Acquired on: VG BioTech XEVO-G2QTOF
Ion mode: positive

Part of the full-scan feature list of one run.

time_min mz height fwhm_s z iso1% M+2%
6.73 405.267 2.8e2 4 - - -
6.74 145.103 8.3e1 3 - - -
6.84 155.088 1.1e2 5 - - -
6.89 265.160 2.9e3 7 - - -
6.89 247.148 2.7e2 5 - - -
6.89 171.078 2.5e2 6 - - -
6.89 123.079 2.2e2 7 - - -
6.89 173.099 1.6e2 4 - - -
6.90 974.534 1.5e4 5 - - -
6.90 469.258 9.2e3 5 - - -
6.90 283.169 6.8e3 5 - - -
6.90 470.261 6.5e3 5 1 23 -
6.90 973.531 5.8e3 5 - - -
6.90 169.086 5.7e3 5 1 18 4
6.90 433.237 4.0e3 5 - - -
6.90 434.240 2.4e3 5 - - -
6.90 301.180 1.9e3 5 - - -
6.90 451.249 1.8e3 5 - - -
6.90 266.161 1.3e3 7 - - -
6.90 452.251 1.1e3 5 1 24 -
6.90 937.495 3.7e2 4 - - -
6.90 264.147 1.8e2 5 - - -
6.90 209.099 1.0e2 6 - - -
6.90 193.096 4.6e1 7 - - -
6.94 415.229 4.2e2 5 - - -
6.94 416.234 4.0e2 7 - - -
6.97 237.127 7.3e1 6 - - -
6.97 309.189 5.2e1 6 - - -
7.02 433.254 7.2e1 5 - - -
7.23 433.232 1.4e2 5 - - -
7.26 451.247 1.8e2 4 - - -
7.26 281.155 1.2e2 9 - - -
7.26 415.229 1.1e2 7 - - -
8.62 184.074 2.0e2 1 - - -
8.70 518.344 1.1e2 2 - - -
8.71 518.325 1.9e2 2 1 44 -
9.31 520.335 1.2e2 6 - - -
9.90 184.072 4.1e2 4 - - -
9.91 522.344 8.6e1 5 - - -
9.93 522.364 9.3e1 2 - - -
11.06 531.233 3.4e2 3 - - -
11.19 593.275 8.8e3 4 - - -
11.19 460.224 3.9e2 3 - - -
11.19 487.244 9.8e1 4 - - -
11.41 608.295 1.8e4 3 - - -
11.41 548.273 2.5e3 3 - - -
11.41 610.300 6.8e2 3 - - -
11.41 445.201 1.1e2 3 - - -
11.41 520.283 9.2e1 4 - - -
11.44 550.282 8.8e1 3 - - -
11.44 505.254 8.2e1 2 - - -
11.46 460.188 3.9e1 5 - - -
11.74 149.932 1.9e2 8 - - -
11.80 108.908 2.8e1 6 - - -
11.86 147.930 1.4e2 8 - - -
13.34 96.960 5.0e1 6 - - -
13.48 141.963 2.6e1 4 - - -
13.59 97.969 1.9e2 4 - - -
13.61 141.958 1.2e2 10 - - -
13.66 141.963 6.0e1 5 - - -
13.78 97.971 1.1e2 5 - - -
13.85 141.956 1.3e2 5 - - -
13.86 141.960 1.5e2 7 - - -
14.06 141.958 1.5e2 2 - - -
14.13 141.963 8.7e1 7 - - -
14.16 141.956 1.0e2 2 - - -
14.21 141.952 4.5e1 3 - - -
14.22 141.961 7.3e1 3 - - -
14.33 97.971 9.2e1 2 - - -
14.34 97.967 9.5e1 5 - - -
14.44 141.960 1.2e2 4 - - -
14.48 141.957 6.4e1 5 - - -
14.63 141.959 1.3e2 2 - - -
14.63 97.965 7.4e1 2 - - -
14.67 141.955 6.9e1 1 - - -
14.72 141.958 1.1e2 4 - - -
14.72 96.961 3.6e1 6 - - -
14.72 97.969 1.0e2 5 - - -
14.77 141.954 4.6e1 3 - - -
14.79 97.971 7.4e1 2 - - -
14.84 141.955 4.2e1 4 - - -
